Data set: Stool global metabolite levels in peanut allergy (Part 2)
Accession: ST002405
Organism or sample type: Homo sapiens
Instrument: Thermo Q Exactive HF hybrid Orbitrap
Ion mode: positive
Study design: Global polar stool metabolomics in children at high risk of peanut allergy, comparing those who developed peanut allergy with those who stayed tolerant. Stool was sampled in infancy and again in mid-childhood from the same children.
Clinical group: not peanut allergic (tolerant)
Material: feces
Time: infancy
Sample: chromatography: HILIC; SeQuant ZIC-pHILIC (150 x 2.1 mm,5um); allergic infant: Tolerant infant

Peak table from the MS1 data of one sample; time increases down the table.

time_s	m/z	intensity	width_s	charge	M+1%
317	263.1401	1.9e5	30	-	-
317	340.1845	1.9e5	27	-	-
317	290.2099	1.8e5	32	-	-
317	150.0779	1.7e5	12	-	-
317	70.0659	1.7e5	15	-	-
317	248.1018	1.6e5	9	-	-
317	292.2280	1.5e5	21	-	-
317	248.1129	1.5e5	12	-	-
317	484.3023	1.4e5	14	-	-
317	308.1729	1.4e5	25	-	-
318	235.1859	4.8e5	21	-	-
318	124.0149	4.0e5	9	-	-
318	277.1283	2.8e5	29	-	-
318	257.1018	2.1e5	30	-	-
318	212.0483	1.9e5	12	-	-
318	134.0816	1.7e5	21	-	-
318	199.1443	1.6e5	14	-	-
318	366.2116	1.5e5	32	-	-
318	139.0506	1.4e5	22	-	-
318	440.2481	1.4e5	33	-	-
320	212.1587	2.6e5	26	-	-
320	290.2124	1.9e5	36	-	-
320	234.1535	1.9e5	37	-	-
320	357.2135	1.7e5	8	-	-
320	252.1097	1.5e5	20	-	-
320	308.1700	1.5e5	28	-	-
320	326.1721	1.3e5	9	-	-
321	388.1848	5.0e5	41	-	-
321	152.1285	3.3e5	37	-	-
321	263.1015	3.3e5	39	-	-
321	213.1002	3.1e5	27	-	-
321	274.1772	2.1e5	23	-	-
321	244.1186	2.0e5	17	-	-
321	468.3043	1.8e5	9	-	-
321	326.2094	1.7e5	14	-	-
321	155.0819	1.6e5	23	-	-
321	81.0535	1.6e5	18	-	-
321	246.1536	1.4e5	31	-	-
321	414.2369	1.3e5	8	-	-
321	240.1227	1.3e5	14	-	-
